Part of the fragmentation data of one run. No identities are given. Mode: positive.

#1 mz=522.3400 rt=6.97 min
104.107/45
105.110/14
106.111/2
125.000/2
184.073/100
185.077/40
186.078/26
504.335/9
522.346/28

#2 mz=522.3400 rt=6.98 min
183.979/19
184.983/8
186.005/5
502.303/4
503.273/17
504.264/100

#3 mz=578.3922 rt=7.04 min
147.123/2
165.150/3
403.360/2
421.440/2
520.345/100
541.608/4
542.511/3
559.612/15
560.496/14

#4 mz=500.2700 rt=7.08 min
145.998/2
337.274/4
439.222/13
457.233/100

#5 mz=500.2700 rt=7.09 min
377.187/2
439.137/100
457.154/94
482.198/18
500.267/4

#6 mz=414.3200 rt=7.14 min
165.091/10
189.016/19
271.154/25
301.141/100
302.145/26

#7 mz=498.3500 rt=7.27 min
104.107/4
184.073/100
185.077/41
186.078/33
480.336/3

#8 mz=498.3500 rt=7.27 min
183.997/93
185.030/39
186.031/27
478.294/5
479.292/42
480.262/100

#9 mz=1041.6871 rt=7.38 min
104.107/15
125.000/4
184.073/100
496.340/5
528.345/4
546.355/21

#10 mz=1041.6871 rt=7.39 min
478.362/14
496.286/68
510.381/6
518.416/6
528.322/21
545.215/4
546.322/100
560.411/7
599.449/25
729.596/6
956.851/4
982.587/4
1023.775/3

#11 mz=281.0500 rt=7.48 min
97.131/10
148.965/6
150.002/13
150.960/15
165.209/7
167.203/7
169.038/7
183.068/12
205.046/17
206.066/40
206.991/73
222.031/9
240.098/10
245.137/12
246.015/6
262.267/9
263.138/100
264.188/8

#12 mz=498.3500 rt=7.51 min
104.107/38
105.110/11
184.074/100
185.077/35
186.078/22
479.333/4
480.336/8
498.346/21

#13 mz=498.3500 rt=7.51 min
104.112/9
105.100/3
184.027/39
184.989/13
186.024/3
479.327/100
480.189/32

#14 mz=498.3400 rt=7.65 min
104.107/45
105.110/15
184.073/100
185.077/39
186.078/31
315.281/3
480.335/12
498.346/32

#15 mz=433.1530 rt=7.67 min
147.024/2
158.986/3
215.049/15
222.951/8
245.033/11
271.140/11
279.039/31
320.963/30
335.100/78
376.990/100
414.330/3
415.326/4

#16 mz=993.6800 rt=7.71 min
478.279/16
479.296/18
480.337/11
496.314/73
497.323/100
498.312/74
510.388/8
511.349/6
512.319/5
599.387/14
600.392/28
601.383/27
934.649/3

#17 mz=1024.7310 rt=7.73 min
104.107/57
125.000/3
184.074/100
258.110/3
478.330/9
496.341/52
511.389/10
529.400/55

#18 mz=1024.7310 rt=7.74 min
478.309/15
496.313/84
510.333/6
511.360/16
528.511/3
529.370/100
543.359/8
599.388/21
632.434/24

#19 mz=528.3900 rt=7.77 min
104.107/45
184.073/100
258.110/3
510.382/11
528.394/43

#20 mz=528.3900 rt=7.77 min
184.045/34
510.394/100
511.388/18

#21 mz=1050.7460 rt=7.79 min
104.107/57
125.000/3
184.074/100
258.110/3
504.346/10
511.389/9
522.357/57
529.400/58

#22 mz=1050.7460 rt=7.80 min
504.369/16
511.408/17
522.350/99
523.332/2
528.550/5
529.408/100
536.369/7
543.404/6
625.460/27
631.791/2
632.526/24
991.794/2

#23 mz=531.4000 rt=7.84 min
104.107/45
105.110/12
184.073/100
185.077/40
186.078/27
513.395/13
531.405/32

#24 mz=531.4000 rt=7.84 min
183.963/25
184.947/10
185.978/6
511.396/5
512.325/35
513.330/100

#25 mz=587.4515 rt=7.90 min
463.376/3
511.799/2
528.531/8
529.368/100
531.453/2
544.523/16
545.417/4
551.355/10
552.468/2
555.898/23
569.371/21
570.397/4
578.307/3

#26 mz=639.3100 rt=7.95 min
337.024/3
338.027/3
393.087/5
394.090/8
395.092/7
470.120/2
471.124/3
526.184/13
527.187/28
582.246/22
583.249/100
639.312/18

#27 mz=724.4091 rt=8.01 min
316.765/10
544.322/8
585.682/16
630.508/12
637.207/44
638.336/100
665.535/10
666.367/22
675.400/17
677.867/18
688.504/15
689.353/9
690.510/14
694.348/11
698.732/10
704.028/8
706.246/49
707.381/42

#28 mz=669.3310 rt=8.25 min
181.026/16
189.031/3
227.047/2
245.094/7
283.110/11
313.120/28
339.172/3
353.188/3
369.183/100
383.198/3
501.144/3
557.207/52
613.269/99
669.332/48

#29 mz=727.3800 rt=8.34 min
96.959/3
106.078/3
123.996/3
209.854/3
238.783/3
263.130/3
275.939/3
296.116/3
333.352/3
369.184/9
403.225/3
414.285/3
613.269/33
669.332/100
676.669/3
698.404/3
727.385/33

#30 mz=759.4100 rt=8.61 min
184.074/18
241.063/7
245.095/10
283.264/4
301.156/3
371.198/6
401.209/100
661.441/3
701.359/43

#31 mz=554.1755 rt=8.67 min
223.106/4
340.375/3
355.180/8
363.089/3
371.025/100
439.776/4
457.149/2
469.219/2
477.367/3
490.901/5
494.238/11
495.450/3
496.266/4
519.043/18
535.162/7
536.372/18
537.329/26
542.406/5

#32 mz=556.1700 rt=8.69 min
134.935/86
151.099/100
198.866/87
313.766/87

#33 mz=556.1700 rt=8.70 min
168.075/5
246.919/6
371.094/53
372.068/18
373.060/100
415.474/5
471.281/8
495.694/6
498.232/9
513.247/6
519.385/14
520.348/11
521.409/12
536.651/6
537.592/31
538.490/48
539.344/55
547.925/11

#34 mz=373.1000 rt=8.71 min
90.051/2
149.045/3
266.263/3
267.000/12
268.000/8
268.996/46
270.978/3
278.939/2
283.050/10
283.265/3
285.010/30
286.010/13
287.007/100
301.059/6
341.039/4
357.068/89

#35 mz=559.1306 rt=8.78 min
371.242/6
375.276/8
403.187/7
411.297/6
417.314/8
431.389/5
433.273/6
447.280/7
461.338/7
475.387/5
499.329/14
505.400/6
522.355/14
523.368/36
540.339/27
541.359/100
542.288/7
549.881/32

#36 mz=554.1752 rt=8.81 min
153.994/11
295.304/18
296.102/28
297.096/24
298.268/10
313.282/12
371.147/100
469.296/9
473.677/8
494.559/12
495.549/12
496.281/10
517.872/13
519.128/36
524.798/8
535.480/16
536.446/43
537.485/38

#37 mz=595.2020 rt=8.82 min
184.075/100
194.076/54
279.233/80
282.820/47
378.144/52
501.193/46
577.473/89
590.221/49

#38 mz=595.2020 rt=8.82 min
317.232/2
375.348/2
393.383/3
405.427/7
421.183/3
435.374/2
480.928/2
534.775/2
535.443/9
559.437/17
576.610/13
577.481/100
578.538/3

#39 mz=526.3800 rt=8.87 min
184.010/75
184.993/33
185.999/21
506.326/4
507.340/10
508.332/100
509.349/8

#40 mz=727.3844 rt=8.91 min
184.050/11
185.029/7
339.101/8
362.991/8
422.310/8
427.493/8
449.358/18
629.529/12
630.650/8
641.552/14
642.929/8
667.308/16
668.775/10
669.416/100
678.886/13
683.920/7
709.441/37
710.182/13

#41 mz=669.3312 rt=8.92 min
181.026/18
189.031/3
227.047/3
245.094/7
283.110/12
313.120/30
339.172/3
353.188/3
369.183/100
383.199/3
501.144/4
557.207/52
613.269/95
669.332/45

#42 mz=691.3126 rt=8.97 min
125.000/1
184.074/39
185.077/3
357.147/1
691.314/100

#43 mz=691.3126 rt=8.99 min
183.987/100
185.103/7
301.277/2
357.177/3
413.163/15
593.337/4
605.965/5
631.427/4
633.227/4
635.320/3
655.534/3
672.506/3
673.422/12
674.399/9
682.247/2

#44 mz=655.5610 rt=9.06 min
104.107/52
146.169/14
166.080/15
184.073/84
222.969/15
308.008/14
322.818/42
328.835/52
363.252/16
373.164/25
375.184/49
524.372/100
535.792/16
542.578/17
554.855/17
599.245/24
637.399/22
647.369/15

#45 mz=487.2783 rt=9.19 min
146.904/49
341.268/61
363.356/11
443.258/25
468.564/2
469.347/5
487.276/100

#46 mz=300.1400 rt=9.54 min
70.079/4
97.102/6
109.092/3
123.108/8
138.091/4
141.948/4
170.100/4
186.188/6
206.213/3
214.253/6
239.954/25
245.117/7
255.069/37
257.251/9
258.316/14
272.101/4
282.256/79
283.302/100

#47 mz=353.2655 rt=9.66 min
109.101/17
123.038/14
137.098/11
151.097/31
165.147/24
172.127/11
191.205/10
193.148/21
219.158/9
230.192/24
243.224/11
265.228/17
279.229/16
293.309/18
307.217/14
311.135/15
317.282/24
335.299/100

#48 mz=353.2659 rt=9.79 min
111.033/19
123.088/21
151.053/37
165.156/29
193.191/26
230.177/16
233.095/12
235.285/12
247.285/12
261.276/23
275.150/14
279.229/25
293.077/33
295.184/12
309.272/13
317.308/39
335.317/100
336.241/14

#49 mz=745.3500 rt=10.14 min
104.107/5
117.092/4
131.071/5
133.086/31
136.024/4
143.047/4
177.113/10
184.073/100
205.864/4
287.833/4
320.336/4
631.239/10
681.207/4
685.433/5
686.455/5
687.301/16
700.837/4
726.490/5

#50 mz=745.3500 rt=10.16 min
184.031/13
313.342/5
357.362/5
503.434/4
609.227/3
639.661/4
647.437/4
660.231/11
663.686/3
682.312/4
683.508/5
685.244/21
687.322/53
709.521/3
716.303/3
726.768/15
727.567/100
728.594/43

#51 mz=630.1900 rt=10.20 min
209.037/8
223.012/41
224.097/22
225.085/43
296.963/8
355.079/29
356.107/24
357.094/44
371.037/58
372.242/36
373.033/100
431.067/10
445.134/9
446.285/19
447.181/61
594.997/72
611.691/9
612.497/10

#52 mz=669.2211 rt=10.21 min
289.235/23
371.232/24
397.127/14
482.092/14
525.223/13
569.030/17
571.520/23
584.138/24
586.557/15
608.403/12
609.319/39
611.189/32
613.371/19
632.604/28
633.540/20
650.653/30
651.402/100
652.234/14

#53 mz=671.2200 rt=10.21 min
315.350/31
398.846/30
445.104/28
465.378/28
517.520/30
522.122/32
556.431/100
586.229/58
587.271/30
596.261/46
608.178/35
611.399/47
612.252/68
627.606/45
635.854/51
652.751/37
653.600/91
662.516/47

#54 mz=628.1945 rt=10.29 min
206.998/5
222.986/39
225.072/4
240.941/3
355.013/29
371.015/100
388.918/4
429.048/4
445.044/40
592.035/4
593.027/36
611.202/5

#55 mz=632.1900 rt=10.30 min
225.086/49
357.192/30
359.091/32
372.426/29
373.146/100
374.155/53
375.157/95
447.124/43
448.142/24
449.120/69
547.253/40
571.527/28
572.319/27
595.112/25
596.225/34
597.195/86
614.548/73
615.384/35

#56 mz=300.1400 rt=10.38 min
100.085/16
152.099/13
168.068/22
179.149/22
215.030/14
216.211/18
217.109/12
226.226/16
240.084/27
241.046/18
244.136/24
254.150/48
257.965/11
265.147/15
268.334/23
272.219/32
282.329/54
283.172/100

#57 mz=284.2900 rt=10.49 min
102.080/10
131.087/11
139.093/11
169.811/13
199.114/10
199.915/20
207.095/7
220.221/16
223.051/10
224.157/17
224.920/14
239.117/8
240.163/17
248.129/7
249.192/17
252.096/9
266.244/100
267.163/85

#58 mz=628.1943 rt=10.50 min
99.863/18
102.091/44
133.086/100
148.118/19
179.131/18
184.074/36
244.155/50
300.835/88
314.191/20
318.846/37
320.019/19
328.834/42
526.713/26

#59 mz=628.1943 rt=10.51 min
223.080/29
281.003/15
326.223/14
355.220/16
371.018/68
383.250/13
415.234/43
435.383/20
439.336/15
445.196/53
543.122/34
568.269/27
569.492/17
570.538/13
591.888/15
609.502/31
610.447/83
611.367/100

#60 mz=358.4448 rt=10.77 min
148.962/34
191.127/9
202.178/13
209.015/13
243.209/11
265.333/10
266.259/24
287.954/34
299.245/30
300.156/16
314.287/12
315.181/17
316.047/25
329.251/28
337.962/12
340.242/79
341.010/100
356.195/14

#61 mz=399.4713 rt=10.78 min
198.919/16
255.194/12
273.132/4
287.320/2
296.245/8
299.070/100
300.126/6
300.986/10
311.237/5
339.167/2
353.247/11
358.389/48
363.269/3
376.331/4
381.208/23
382.220/4

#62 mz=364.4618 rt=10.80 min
126.869/8
153.993/11
203.055/13
229.192/13
232.040/10
265.222/11
277.115/8
301.052/18
304.200/14
305.245/14
306.311/15
307.193/17
308.076/13
310.256/8
320.274/38
329.198/18
346.203/100
347.214/68

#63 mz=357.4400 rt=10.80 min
356.349/1
356.433/12
357.062/1
357.147/18
357.308/1
357.349/1
357.439/100

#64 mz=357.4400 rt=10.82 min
156.092/11
175.186/10
182.947/11
209.154/17
220.996/16
227.014/8
230.225/11
245.128/15
253.138/9
265.163/65
269.035/11
283.162/75
291.273/12
301.223/16
311.210/9
325.362/15
339.309/100
340.246/15

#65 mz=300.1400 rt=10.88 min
106.011/4
163.050/20
185.198/6
189.916/6
198.231/17
199.194/16
201.198/19
203.059/3
207.046/3
214.183/21
226.275/24
241.166/53
255.048/8
258.262/21
265.277/28
279.202/17
282.208/72
283.266/100

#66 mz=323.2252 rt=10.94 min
109.119/8
175.173/5
187.055/8
209.011/11
235.148/9
245.221/7
247.276/7
259.062/6
262.243/18
263.236/20
264.283/7
265.217/12
277.256/7
281.135/16
287.190/22
291.346/8
305.268/100
306.245/11

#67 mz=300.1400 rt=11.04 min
98.136/25
108.938/13
110.075/8
151.164/7
171.084/30
182.013/13
187.160/26
200.136/61
204.086/13
211.165/64
212.236/41
235.788/16
240.279/11
253.128/19
255.259/25
259.016/29
272.249/45
283.213/100

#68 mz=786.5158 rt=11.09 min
183.991/65
350.311/49
481.190/23
501.762/27
568.350/37
669.369/20
688.273/35
701.145/83
702.164/47
703.599/27
705.571/100
726.279/33
727.459/31
728.515/47
729.511/19
745.160/22
768.366/83
769.483/60

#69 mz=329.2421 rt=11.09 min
98.984/1
137.024/1
137.057/1
138.027/1
181.084/1
183.063/1
187.112/1
197.079/1
215.070/1
216.074/2
226.886/9
255.120/2
268.264/17
283.263/2
329.243/100

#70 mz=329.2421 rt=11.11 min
137.074/4
165.038/2
183.033/8
186.084/5
187.223/7
197.086/6
219.215/4
237.156/5
239.067/2
250.892/12
252.941/21
255.129/9
268.236/100
273.153/3
283.201/10
284.348/6
311.289/25
312.243/8

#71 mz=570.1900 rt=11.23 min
283.054/4
357.193/3
371.158/20
372.099/7
373.117/25
476.558/4
477.430/4
478.428/6
485.354/4
505.131/4
507.060/5
510.181/3
511.325/3
519.263/2
521.054/100
551.437/9
552.546/8
553.396/30

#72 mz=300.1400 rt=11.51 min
95.113/5
123.837/10
165.103/11
196.137/9
210.119/6
213.143/17
219.267/9
225.879/18
228.271/6
237.301/7
239.984/7
241.103/8
242.201/14
254.175/22
256.193/11
272.276/21
281.196/7
283.260/100

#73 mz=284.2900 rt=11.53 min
102.094/19
116.129/23
128.038/17
169.042/22
182.146/17
200.009/50
220.140/20
221.050/28
224.225/49
226.249/32
238.295/28
239.981/27
241.212/19
242.177/32
243.106/44
249.285/67
252.193/21
267.242/100

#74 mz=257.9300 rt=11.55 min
95.095/15
129.029/14
137.866/12
150.967/7
153.139/24
179.175/6
185.122/7
198.065/44
201.794/8
204.190/10
211.976/9
226.268/21
229.252/13
230.150/9
239.191/19
240.105/99
241.139/100
250.121/9

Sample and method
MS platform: LTQ Velos ETD
Study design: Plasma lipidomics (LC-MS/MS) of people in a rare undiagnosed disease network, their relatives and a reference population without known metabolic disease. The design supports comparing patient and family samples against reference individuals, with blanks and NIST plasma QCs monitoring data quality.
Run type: pooled QC
Method: LC-MS/MS lipidomics positive mode
Project: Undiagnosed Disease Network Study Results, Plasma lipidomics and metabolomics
